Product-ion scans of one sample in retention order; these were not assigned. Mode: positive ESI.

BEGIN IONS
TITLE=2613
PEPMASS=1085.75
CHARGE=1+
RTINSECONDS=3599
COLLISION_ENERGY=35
1085.93 999
1027.74 276
853.72 259
969.89 247
737.51 243
795.77 195
679.65 173
911.62 159
893.73 151
951.75 113
621.53 108
1009.85 107
1028.82 92
738.57 88
505.45 86
952.88 86
796.62 82
719.44 80
836.78 77
563.64 76
677.54 75
777.78 72
913.01 63
854.79 63
331.61 51
835.71 50
1010.80 50
603.43 48
910.65 45
619.59 45
912.34 45
735.76 44
564.47 39
970.84 34
661.49 34
678.50 33
END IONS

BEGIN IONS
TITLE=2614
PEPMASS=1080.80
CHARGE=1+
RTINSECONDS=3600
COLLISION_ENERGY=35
1063.00 999
1044.99 669
909.63 313
581.20 281
755.17 265
727.08 245
650.58 195
541.50 195
815.82 179
407.08 178
425.26 147
813.26 137
639.17 131
894.01 123
349.27 106
1032.66 104
992.16 104
1060.48 98
994.76 91
753.79 88
715.24 82
463.22 81
854.77 81
1043.25 72
871.44 67
962.02 65
END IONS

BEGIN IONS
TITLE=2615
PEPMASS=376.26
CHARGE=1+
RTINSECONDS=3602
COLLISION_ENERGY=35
302.25 999
293.11 719
358.13 157
209.11 141
275.27 50
210.22 49
END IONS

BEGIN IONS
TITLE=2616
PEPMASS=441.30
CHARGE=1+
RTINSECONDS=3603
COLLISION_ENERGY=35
315.23 999
423.49 332
422.69 284
245.12 147
421.07 143
383.14 118
385.07 107
413.49 83
355.30 83
278.89 73
359.15 71
165.00 71
213.05 64
280.14 63
361.12 62
143.48 60
157.21 54
405.25 51
224.23 44
END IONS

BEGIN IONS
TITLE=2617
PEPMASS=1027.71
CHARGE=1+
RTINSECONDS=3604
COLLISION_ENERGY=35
1027.79 999
952.80 564
853.70 543
911.79 511
836.58 439
1009.31 437
738.92 374
603.53 282
871.22 264
563.57 257
498.77 245
984.02 187
795.57 181
951.77 167
487.23 134
678.83 129
959.27 128
777.82 124
466.18 118
572.49 117
969.63 111
564.69 106
677.38 98
776.18 98
797.06 94
541.13 88
1009.93 80
778.99 77
719.25 75
334.82 75
881.66 73
680.63 71
770.87 71
679.85 70
729.76 55
1008.61 55
END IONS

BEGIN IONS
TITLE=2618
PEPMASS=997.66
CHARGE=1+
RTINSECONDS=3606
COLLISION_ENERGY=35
951.71 999
893.80 587
952.84 547
980.06 312
922.55 190
881.81 166
933.85 144
953.84 123
978.93 109
387.17 90
950.53 87
905.20 78
835.69 76
937.66 74
525.23 69
945.60 66
325.15 62
559.33 47
482.78 46
743.25 43
939.29 43
740.49 42
809.25 41
END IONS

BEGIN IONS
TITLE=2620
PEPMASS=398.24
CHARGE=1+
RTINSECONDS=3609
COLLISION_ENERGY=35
379.43 999
383.11 724
382.01 474
315.12 411
370.24 312
380.22 311
251.26 244
369.25 202
269.10 182
177.22 175
309.12 169
357.05 145
211.33 144
305.23 109
355.32 104
271.22 103
221.12 95
343.67 92
275.45 87
362.26 84
277.27 83
295.05 80
351.45 78
267.32 76
238.29 69
282.82 61
154.79 61
202.97 59
158.83 59
244.05 53
303.38 52
354.41 51
141.92 50
340.20 50
197.28 46
205.17 41
END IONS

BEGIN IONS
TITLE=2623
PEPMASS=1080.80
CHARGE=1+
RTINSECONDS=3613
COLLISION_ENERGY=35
1062.68 999
1044.67 956
727.12 679
736.21 614
1039.49 588
849.74 579
1023.25 559
808.41 391
1063.60 382
796.49 363
973.53 344
998.04 310
772.82 289
728.38 288
594.90 270
860.38 256
901.23 250
367.27 247
561.13 224
669.41 213
607.89 213
1007.21 202
823.84 198
775.80 185
1036.79 183
924.87 175
1046.40 162
709.17 150
635.45 130
920.98 127
931.83 123
757.65 113
END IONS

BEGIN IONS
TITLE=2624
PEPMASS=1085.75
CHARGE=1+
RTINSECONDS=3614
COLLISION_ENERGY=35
905.72 999
1075.66 646
1027.65 546
1085.94 530
1067.84 375
969.96 372
661.76 368
731.50 342
1007.79 334
796.81 331
793.12 325
851.91 299
675.48 285
1039.73 283
1012.80 267
517.89 250
911.43 246
952.82 235
953.80 198
758.89 188
1010.94 182
970.74 163
778.79 146
495.24 134
910.26 127
849.64 107
1069.04 106
890.98 102
621.48 100
663.38 94
447.68 93
951.69 92
768.26 78
564.27 77
END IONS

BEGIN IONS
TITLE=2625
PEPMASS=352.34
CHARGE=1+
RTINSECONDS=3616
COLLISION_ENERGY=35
311.17 999
335.30 348
329.13 254
324.29 151
334.20 131
332.59 76
201.07 66
233.39 55
325.22 52
249.26 46
260.31 41
END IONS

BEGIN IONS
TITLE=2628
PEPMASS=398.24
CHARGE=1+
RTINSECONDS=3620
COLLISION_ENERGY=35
379.22 999
380.27 882
383.26 620
381.30 572
351.43 461
382.59 458
313.07 275
354.40 270
362.99 190
341.16 187
282.26 181
228.25 178
368.99 172
134.83 165
321.50 159
384.58 154
327.13 150
263.23 147
337.53 142
324.36 132
170.22 128
335.57 128
268.94 119
157.12 117
334.74 116
338.44 114
319.42 113
355.31 112
226.88 106
273.27 99
168.80 99
205.06 97
370.15 92
281.27 87
325.27 83
154.01 77
END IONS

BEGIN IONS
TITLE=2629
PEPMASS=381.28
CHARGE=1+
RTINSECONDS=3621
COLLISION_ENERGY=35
363.23 999
353.21 460
337.62 233
288.94 198
351.04 176
317.13 148
293.11 148
166.89 147
276.39 132
345.05 131
226.88 120
296.35 119
267.20 114
361.11 103
281.64 102
321.31 102
240.97 100
225.22 100
196.90 98
295.24 95
364.25 82
268.81 80
173.20 80
189.13 80
294.35 75
189.97 73
307.20 71
324.09 68
156.00 64
306.10 64
129.91 62
284.52 62
270.90 61
349.45 54
270.23 53
275.12 52
END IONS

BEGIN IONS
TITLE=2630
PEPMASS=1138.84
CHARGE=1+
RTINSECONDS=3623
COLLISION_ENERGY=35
1120.59 999
1121.48 312
823.68 278
513.50 272
899.37 257
840.51 217
908.46 214
1023.45 186
1075.20 185
1093.10 182
927.85 171
1118.39 167
755.32 165
945.78 148
1072.90 147
1085.23 144
1066.42 143
916.22 142
1002.36 137
1103.32 133
838.06 132
1045.41 124
1076.80 121
1047.45 120
976.66 119
931.37 114
922.33 109
647.84 105
967.15 102
1111.59 90
1102.03 88
909.17 79
925.57 72
776.86 62
1079.63 60
901.89 58
END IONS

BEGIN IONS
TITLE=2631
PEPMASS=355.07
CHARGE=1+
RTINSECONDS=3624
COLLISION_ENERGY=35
266.96 999
284.86 151
337.15 126
336.32 122
338.94 44
307.82 42
319.18 40
END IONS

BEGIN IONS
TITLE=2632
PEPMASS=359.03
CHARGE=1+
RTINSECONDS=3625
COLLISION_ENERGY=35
341.13 999
340.51 374
302.14 145
342.03 128
268.71 103
331.29 87
270.18 82
339.11 75
327.06 68
245.13 65
275.00 62
211.23 55
343.19 53
330.11 48
257.14 46
END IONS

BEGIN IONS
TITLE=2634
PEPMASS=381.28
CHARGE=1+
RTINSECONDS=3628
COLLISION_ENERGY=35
363.23 999
353.13 186
334.25 160
364.13 148
321.22 92
333.14 82
339.80 74
269.93 72
361.02 63
381.44 63
316.58 59
337.10 59
338.08 56
293.20 55
299.19 49
309.56 47
212.99 44
256.57 44
307.41 43
275.27 43
END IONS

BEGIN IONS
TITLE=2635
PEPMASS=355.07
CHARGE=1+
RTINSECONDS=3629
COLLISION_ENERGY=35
267.09 999
284.85 251
337.07 128
327.38 82
336.24 76
335.10 47
END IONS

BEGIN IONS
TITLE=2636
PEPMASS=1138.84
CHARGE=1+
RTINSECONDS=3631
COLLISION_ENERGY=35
1120.69 999
1076.57 404
1053.17 234
1021.37 227
939.50 205
986.11 205
1064.62 179
1110.58 170
805.11 153
1103.21 151
1107.51 126
991.71 117
913.31 96
1094.42 95
1092.88 94
963.77 90
1078.28 85
1000.16 81
868.69 73
680.99 67
1085.08 63
740.53 58
930.33 57
936.77 57
487.38 51
1117.99 47
END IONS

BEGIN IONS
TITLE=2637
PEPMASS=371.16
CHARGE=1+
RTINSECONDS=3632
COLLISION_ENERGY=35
355.12 999
353.03 511
330.13 275
352.18 258
325.15 204
315.46 170
271.08 156
343.31 140
351.19 137
328.17 113
300.24 98
269.13 87
342.62 86
327.10 83
330.94 83
288.92 76
217.45 74
261.21 72
370.86 69
314.06 68
177.70 62
201.07 58
284.49 58
297.10 57
283.35 50
128.05 50
166.19 49
311.50 48
335.48 47
184.08 47
213.24 45
257.16 44
329.00 43
347.78 42
268.16 42
320.38 42
END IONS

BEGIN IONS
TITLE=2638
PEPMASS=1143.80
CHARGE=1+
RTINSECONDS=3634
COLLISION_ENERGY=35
1125.04 999
1076.56 328
1024.65 269
1107.32 266
1143.78 264
680.47 225
1087.90 216
1125.92 214
853.64 193
1112.44 159
1123.04 155
622.56 152
788.21 151
1103.40 149
1088.71 128
871.77 123
1067.99 114
1059.45 102
819.61 92
1007.76 88
767.57 79
633.22 75
967.92 72
1098.86 70
621.63 66
973.96 66
795.66 62
891.52 59
685.26 59
912.94 59
1099.69 49
1067.26 48
END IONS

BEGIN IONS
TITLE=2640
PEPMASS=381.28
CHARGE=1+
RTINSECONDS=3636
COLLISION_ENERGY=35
363.24 999
352.73 202
362.43 178
361.11 178
364.30 140
339.94 139
381.30 109
338.10 109
337.17 100
305.40 96
344.99 95
351.50 91
345.78 88
335.11 85
333.32 80
280.90 80
324.97 77
261.24 66
223.06 65
292.92 65
323.52 61
285.30 59
347.38 54
309.23 53
199.12 51
303.47 50
354.34 49
283.07 49
267.01 47
184.97 46
297.22 46
212.99 44
320.28 44
206.91 43
311.30 42
365.41 42
END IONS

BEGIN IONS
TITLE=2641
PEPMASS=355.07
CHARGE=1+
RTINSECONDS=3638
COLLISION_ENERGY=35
266.96 999
337.18 268
284.73 190
336.41 131
327.18 102
334.87 45
291.19 41
END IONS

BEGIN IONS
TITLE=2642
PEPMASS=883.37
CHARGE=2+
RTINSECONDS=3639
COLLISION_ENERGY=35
865.36 999
839.43 270
864.60 244
837.29 232
824.06 207
866.32 180
637.50 160
847.22 159
821.29 157
838.73 156
580.34 129
765.79 121
797.74 116
869.27 106
836.49 102
749.09 101
1284.92 100
1250.07 99
567.20 97
739.35 95
768.45 90
810.34 87
1590.45 82
765.08 82
1282.47 78
862.84 73
498.93 70
1003.34 68
868.55 64
965.61 64
669.02 62
629.46 60
820.25 60
737.12 59
740.44 57
1186.64 57
END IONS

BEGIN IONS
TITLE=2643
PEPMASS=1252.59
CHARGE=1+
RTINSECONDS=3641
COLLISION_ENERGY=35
1234.90 999
1233.86 492
1125.04 391
1217.37 354
1212.16 302
1022.65 299
1186.58 250
1214.17 205
1221.17 201
732.76 195
1157.76 188
906.20 180
1226.23 180
761.69 177
590.58 176
953.71 167
900.22 161
836.08 159
547.32 157
1206.17 154
683.50 151
1162.52 151
613.21 143
1190.25 141
461.33 139
1207.67 135
1179.75 128
619.41 120
1178.40 113
1189.45 111
666.45 107
793.52 106
936.50 92
1236.23 90
628.45 85
777.57 82
END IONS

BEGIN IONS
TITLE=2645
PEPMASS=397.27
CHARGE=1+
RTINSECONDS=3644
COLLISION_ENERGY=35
379.24 999
353.27 304
378.21 222
376.82 138
323.13 110
380.17 109
369.28 108
338.20 76
282.03 74
351.10 72
340.15 69
368.32 69
356.11 64
396.90 56
325.00 54
357.01 51
352.13 50
320.17 48
144.75 46
248.06 46
337.15 45
327.28 43
END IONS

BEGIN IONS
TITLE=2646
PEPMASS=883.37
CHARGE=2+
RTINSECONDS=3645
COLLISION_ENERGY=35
865.32 999
866.34 579
837.08 401
821.32 314
765.70 286
857.34 237
867.86 232
862.96 212
823.83 206
766.71 201
859.18 189
637.32 184
848.08 179
1112.80 169
757.54 166
839.53 165
834.98 160
840.22 156
838.82 151
379.93 146
1284.60 135
316.31 131
837.98 125
1531.83 123
747.66 120
763.27 120
827.69 118
1001.15 114
912.17 108
1430.30 100
725.12 97
801.43 91
804.46 87
792.45 86
692.19 84
983.38 83
END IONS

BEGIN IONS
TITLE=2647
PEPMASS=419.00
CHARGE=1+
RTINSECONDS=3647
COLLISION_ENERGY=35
401.17 999
400.52 693
403.09 227
402.39 107
399.15 97
377.19 95
390.44 85
378.02 74
375.32 72
391.23 68
373.18 65
383.36 63
329.30 63
372.21 63
356.32 63
347.88 59
305.36 59
376.32 56
419.25 49
358.26 44
289.36 43
END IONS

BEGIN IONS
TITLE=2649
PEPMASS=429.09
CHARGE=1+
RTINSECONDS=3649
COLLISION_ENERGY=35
341.01 999
411.32 476
410.25 202
409.16 118
412.25 85
366.44 75
383.42 71
401.13 66
387.44 65
386.46 64
385.38 61
364.96 54
388.12 52
400.21 52
297.16 50
358.09 42
429.07 41
301.24 41
END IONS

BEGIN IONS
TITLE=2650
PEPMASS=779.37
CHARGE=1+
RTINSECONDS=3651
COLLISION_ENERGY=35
761.53 999
762.41 968
760.65 566
664.40 537
551.38 368
735.64 331
732.96 297
666.29 269
734.61 254
534.16 227
751.39 223
747.60 220
758.80 208
674.70 193
743.04 190
718.63 160
737.90 156
480.30 152
574.42 140
733.89 138
744.37 137
636.32 129
523.90 128
648.42 122
707.51 114
694.44 113
267.10 111
647.47 108
499.08 101
741.28 100
717.49 98
363.22 97
497.19 87
722.21 85
646.50 84
719.84 79
END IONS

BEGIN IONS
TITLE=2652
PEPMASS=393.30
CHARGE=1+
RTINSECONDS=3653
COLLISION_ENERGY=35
375.05 999
376.31 378
365.18 295
373.06 284
351.84 181
281.34 166
350.11 161
337.05 141
348.19 133
338.39 124
347.36 107
335.21 107
348.96 89
207.08 79
393.20 68
244.29 67
333.98 66
266.19 64
366.01 63
324.91 61
293.10 60
369.15 57
267.32 55
287.41 54
308.20 53
224.10 52
352.86 51
320.30 50
309.23 49
208.96 49
330.45 47
321.09 46
383.96 46
295.20 46
297.00 44
231.12 43
END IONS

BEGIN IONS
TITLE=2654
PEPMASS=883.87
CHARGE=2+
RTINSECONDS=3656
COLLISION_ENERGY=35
865.39 999
866.31 696
855.84 495
766.66 494
810.74 453
757.81 404
863.35 353
747.73 313
1140.01 295
1574.80 279
839.25 274
1246.16 261
1227.95 250
847.13 249
840.09 241
675.14 239
765.58 221
854.92 216
818.90 212
838.16 212
523.81 198
638.61 195
1411.97 186
801.14 181
805.49 175
1464.73 170
739.11 170
1415.94 167
797.18 160
1430.60 157
611.14 153
639.48 153
913.14 147
1056.46 147
556.54 146
1253.24 140
END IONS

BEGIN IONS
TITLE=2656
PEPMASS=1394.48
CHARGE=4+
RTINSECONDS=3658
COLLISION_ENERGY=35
1379.00 999
1374.24 521
1637.79 420
1566.56 364
1374.94 303
1486.16 269
1676.12 223
1370.19 210
1616.39 186
1378.37 171
1334.56 159
1690.86 159
1599.62 155
1319.94 152
1446.28 149
1508.22 145
1550.59 142
1632.43 141
1714.04 140
1513.98 139
927.47 130
1321.33 129
1303.93 126
1829.95 122
1209.28 122
1617.25 121
1545.71 116
1322.16 115
1311.21 112
1578.30 108
1672.66 104
1465.50 104
1300.32 102
1555.63 99
1445.54 98
1275.38 98
END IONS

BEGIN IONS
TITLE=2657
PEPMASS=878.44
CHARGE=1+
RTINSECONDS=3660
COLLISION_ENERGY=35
861.45 999
860.50 845
850.48 755
765.33 587
843.53 225
833.58 172
859.31 157
763.48 157
761.32 149
664.46 139
779.33 123
746.84 109
480.46 105
551.38 102
832.94 99
650.36 85
719.23 77
862.55 63
855.36 59
579.25 58
842.29 58
749.62 57
666.31 57
744.60 56
747.65 54
692.57 51
856.65 49
347.17 47
762.28 45
651.52 44
797.39 44
534.26 43
741.86 43
562.16 42
END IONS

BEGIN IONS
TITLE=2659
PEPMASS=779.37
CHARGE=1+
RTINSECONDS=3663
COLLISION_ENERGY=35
761.62 999
762.59 874
666.32 443
551.43 379
664.30 315
480.27 312
751.33 254
760.83 219
437.08 198
534.34 159
744.06 155
744.66 127
734.51 125
647.40 117
690.51 113
619.30 107
707.37 103
758.29 98
658.12 96
506.22 92
759.20 90
733.38 83
620.22 80
677.20 80
650.51 78
649.90 78
648.60 72
662.95 63
624.19 63
717.79 61
735.50 61
641.99 55
730.94 55
591.42 50
646.27 50
676.06 48
END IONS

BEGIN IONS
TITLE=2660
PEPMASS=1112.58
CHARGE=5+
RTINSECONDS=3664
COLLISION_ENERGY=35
1225.35 999
1053.16 800
1224.71 705
1053.78 561
1251.66 512
1158.34 466
1094.37 461
1249.41 440
958.73 391
1189.31 365
1343.66 351
1282.12 344
1045.53 325
1201.37 318
1252.88 305
1154.10 296
953.50 277
1008.87 270
1266.40 265
1243.60 264
1168.82 257
1220.31 246
1438.16 245
1171.57 240
1296.93 236
1291.14 234
1202.61 230
932.57 226
1209.81 218
1075.68 216
1091.92 212
1183.96 208
1289.07 207
1203.83 203
1095.34 200
1253.87 196
END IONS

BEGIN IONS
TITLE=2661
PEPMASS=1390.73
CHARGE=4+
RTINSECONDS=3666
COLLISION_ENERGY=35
1374.81 999
1517.80 850
1594.52 702
1632.70 680
1561.28 619
1437.61 608
951.24 493
1549.01 455
1481.10 452
1315.86 429
1438.47 418
1120.72 415
1543.13 411
1670.72 356
1502.70 353
991.52 340
1474.86 340
1334.71 333
1343.19 322
1113.64 314
1633.45 309
1370.09 303
1365.42 301
1562.34 292
836.76 284
1523.55 283
1225.15 283
1821.39 280
1354.68 274
1626.84 270
1983.05 267
1369.49 258
1599.71 254
1702.92 252
1201.99 248
1671.99 245
END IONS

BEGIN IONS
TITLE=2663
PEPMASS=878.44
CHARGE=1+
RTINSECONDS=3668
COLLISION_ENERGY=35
861.52 999
860.57 854
850.49 780
765.54 561
859.73 348
843.42 268
833.61 236
764.74 198
761.32 163
551.28 146
664.53 144
779.48 119
763.56 113
832.48 110
746.15 109
842.31 107
692.25 96
748.50 96
762.49 90
648.21 82
579.30 76
735.56 68
647.33 67
523.53 67
741.47 63
831.58 59
834.60 57
438.35 56
651.36 56
817.51 55
744.28 54
733.49 51
816.22 50
857.87 50
707.47 50
516.40 50
END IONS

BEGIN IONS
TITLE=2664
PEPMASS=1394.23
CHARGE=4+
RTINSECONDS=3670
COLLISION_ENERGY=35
1378.81 999
1379.45 302
1638.16 203
1374.25 180
1485.91 178
1375.06 175
1578.49 150
1611.34 137
1567.07 118
1566.23 116
1480.50 110
844.97 109
1599.94 105
1617.04 102
1829.81 98
1343.86 87
1320.36 86
1120.39 84
1045.68 83
1464.86 80
932.69 75
1414.73 73
1830.81 73
1343.10 71
1567.78 70
1423.01 70
1573.04 67
1514.03 67
1413.74 66
1445.85 65
1532.61 61
1523.14 61
878.36 60
1353.69 59
1446.82 58
1713.74 58
END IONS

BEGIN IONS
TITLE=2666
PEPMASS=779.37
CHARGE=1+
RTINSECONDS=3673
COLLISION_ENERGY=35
762.41 999
761.59 736
751.56 479
551.30 350
666.41 341
664.40 337
480.19 314
760.75 229
734.20 175
647.31 155
437.30 147
649.35 133
743.82 129
646.49 122
744.57 106
534.24 91
707.18 83
665.73 82
535.36 79
252.22 76
636.33 74
648.37 69
759.31 65
609.47 62
619.37 58
735.64 58
632.37 57
705.30 57
718.48 56
533.20 54
267.19 53
591.28 51
756.72 50
524.25 49
631.44 47
745.58 43
END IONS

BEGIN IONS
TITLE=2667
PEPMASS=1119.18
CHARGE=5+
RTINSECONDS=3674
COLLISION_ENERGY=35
1232.74 999
1228.93 818
967.18 786
1217.54 767
1102.73 703
1100.49 684
1289.93 652
1204.20 638
1343.95 620
1261.96 611
1024.59 516
1081.53 499
1224.19 454
963.99 450
1087.15 428
1097.77 414
1059.66 412
1347.95 409
1285.60 393
1266.49 390
1444.90 390
1174.99 387
1335.22 386
1096.24 383
1275.24 381
1289.13 380
852.73 375
1104.50 368
970.09 367
1074.81 357
1256.14 348
1020.31 343
1056.03 337
1052.44 336
1179.55 329
1453.39 317
END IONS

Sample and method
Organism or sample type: Homo sapiens
MS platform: Thermo LTQ XL
Sample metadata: method: gel loaded with 175ug_Peptide; fraction: gel slice 11; material: sweat; treatment: exercise on treadmill; chromatography: Reversed phase; Easy-Spray PepMap 50µm x 150µm, 100Å, 2µm
Study: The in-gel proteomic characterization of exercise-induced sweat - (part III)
